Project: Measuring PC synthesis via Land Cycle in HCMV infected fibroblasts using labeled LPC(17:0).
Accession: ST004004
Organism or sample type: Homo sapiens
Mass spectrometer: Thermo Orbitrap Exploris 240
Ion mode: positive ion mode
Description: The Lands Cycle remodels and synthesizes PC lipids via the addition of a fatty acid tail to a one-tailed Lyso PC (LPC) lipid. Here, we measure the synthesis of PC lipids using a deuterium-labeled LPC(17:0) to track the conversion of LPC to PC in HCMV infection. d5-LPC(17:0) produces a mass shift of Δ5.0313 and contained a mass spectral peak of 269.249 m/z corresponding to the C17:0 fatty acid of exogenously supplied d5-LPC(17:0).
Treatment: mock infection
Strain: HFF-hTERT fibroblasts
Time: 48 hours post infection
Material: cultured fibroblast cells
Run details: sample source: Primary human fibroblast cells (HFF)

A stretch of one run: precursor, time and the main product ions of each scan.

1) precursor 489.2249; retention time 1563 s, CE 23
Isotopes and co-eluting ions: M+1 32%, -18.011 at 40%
S [over 40%]: m/z 489.2252
W [up to 10%]: m/z 59.0699 110.0667 160.0197 215.9765 232.8166 263.0840 380.9893 414.0430 418.9960

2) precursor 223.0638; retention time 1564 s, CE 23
S [over 40%]: m/z 223.0637
M [10 to 40%]: m/z 130.1004 173.8180 202.0655 202.8053

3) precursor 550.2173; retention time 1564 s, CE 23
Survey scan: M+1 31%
S [over 40%]: m/z 96.8903 110.8994 163.8975 262.9687 288.1207

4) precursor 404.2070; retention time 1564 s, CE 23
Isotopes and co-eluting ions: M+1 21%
S [over 40%]: m/z 60.5002 61.4842 87.4336 96.0767 104.6595 146.1607 251.2261

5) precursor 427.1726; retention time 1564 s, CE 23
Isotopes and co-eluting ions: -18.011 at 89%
S [over 40%]: m/z 427.1725
M [10 to 40%]: m/z 50.1473 50.5480 60.2553 84.7353 104.5948 230.4470 260.7260 282.5311 352.8310

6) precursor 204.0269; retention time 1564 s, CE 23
S [over 40%]: m/z 204.0272
M [10 to 40%]: m/z 202.0656

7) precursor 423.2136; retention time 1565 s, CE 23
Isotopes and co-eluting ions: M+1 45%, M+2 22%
S [over 40%]: m/z 423.2135
M [10 to 40%]: m/z 214.9628 257.0102 267.1100
W [up to 10%]: m/z 175.1858

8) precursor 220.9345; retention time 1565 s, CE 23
S [over 40%]: m/z 90.9766
M [10 to 40%]: m/z 159.8548 165.0554

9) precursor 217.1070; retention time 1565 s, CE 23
S [over 40%]: m/z 217.1068
M [10 to 40%]: m/z 90.8755 155.0702

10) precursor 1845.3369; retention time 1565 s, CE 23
S [over 40%]: m/z 444.1512 728.0543 1334.3826

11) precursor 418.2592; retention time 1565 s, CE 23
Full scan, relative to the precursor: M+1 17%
S [over 40%]: m/z 51.0368 56.9985 67.9903 92.0808 162.1625 254.8840 313.1541

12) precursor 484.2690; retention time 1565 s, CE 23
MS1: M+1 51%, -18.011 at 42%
S [over 40%]: m/z 85.9129 88.8649 331.1202 373.6826 374.1498 484.2732

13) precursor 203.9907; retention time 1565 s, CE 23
S [over 40%]: m/z 203.9907
M [10 to 40%]: m/z 87.9817 88.9780 113.0217

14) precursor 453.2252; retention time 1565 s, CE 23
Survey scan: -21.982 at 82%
S [over 40%]: m/z 166.2143 173.1257 196.1388 202.1665 358.6917 402.7998 453.2236
M [10 to 40%]: m/z 86.8762 143.0929 195.7830

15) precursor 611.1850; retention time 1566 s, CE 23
S [over 40%]: m/z 355.0698 356.0703
M [10 to 40%]: m/z 221.0845 239.0957 611.1860
W [up to 10%]: m/z 87.9402 183.9809 240.0963 299.0602 357.0699 415.9411 416.0388 490.0601

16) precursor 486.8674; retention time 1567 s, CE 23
S [over 40%]: m/z 78.9017 92.0924 154.0272 246.9313 271.9884 415.8317

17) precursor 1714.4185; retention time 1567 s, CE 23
S [over 40%]: m/z 168.0743 175.0416 199.5303 247.1078 259.9072 274.8091 367.7332 404.1086 441.5250 473.7534 501.6935 574.1227 1331.5712

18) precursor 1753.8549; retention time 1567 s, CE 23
S [over 40%]: m/z 202.0888 215.5490 397.6799 648.4184 658.5556 927.6801 1454.0426

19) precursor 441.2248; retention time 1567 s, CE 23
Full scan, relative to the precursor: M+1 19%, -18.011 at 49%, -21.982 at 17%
S [over 40%]: m/z 441.2244
W [up to 10%]: m/z 58.0269 69.0898 184.8108 250.2631 316.6728

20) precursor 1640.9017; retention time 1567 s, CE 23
S [over 40%]: m/z 151.3867 196.1675 295.5674 445.3014 519.0225

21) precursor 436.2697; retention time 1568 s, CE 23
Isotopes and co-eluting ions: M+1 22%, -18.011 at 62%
S [over 40%]: m/z 68.9277 222.7754 258.9741 366.8033

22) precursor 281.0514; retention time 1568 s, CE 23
S [over 40%]: m/z 69.0422 93.9923 190.8240 226.1909 281.0507

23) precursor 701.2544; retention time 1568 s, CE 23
S [over 40%]: m/z 88.9787 96.1322 144.1686 158.0357 165.9715 180.8221 202.0890 418.8177 439.9022 446.7324 502.7672

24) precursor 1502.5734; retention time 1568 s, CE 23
S [over 40%]: m/z 198.7036 238.2359 321.1563 409.4376 621.6676 654.5867 681.3425 781.1399 1095.0450 1177.6388

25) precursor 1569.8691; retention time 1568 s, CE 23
S [over 40%]: m/z 189.7916 211.7672 341.5943 353.0407 353.7271 381.3170 444.9196 501.0585 630.9156 966.3547

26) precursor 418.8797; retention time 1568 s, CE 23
S [over 40%]: m/z 86.0781 125.0510 126.1308 128.1677 145.9044 303.8490 350.8920

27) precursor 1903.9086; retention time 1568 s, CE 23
S [over 40%]: m/z 155.1498 172.1166 182.9233 221.3880 240.1949 277.9939 408.1658 473.8602 528.7191 549.7861 558.9005 561.8953 1111.6113 1132.2554

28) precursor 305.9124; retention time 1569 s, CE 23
S [over 40%]: m/z 50.9890 52.9224 76.0114 215.1058

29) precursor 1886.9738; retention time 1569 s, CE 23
S [over 40%]: m/z 177.9989 179.1406 203.0258 327.1731 360.8044 515.5223 531.1449 554.0632 836.7761

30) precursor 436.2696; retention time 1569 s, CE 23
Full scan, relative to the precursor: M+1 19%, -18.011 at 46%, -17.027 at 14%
S [over 40%]: m/z 50.8101 56.1291 57.0258 57.5585 76.1567 84.4630 235.1419 235.6465
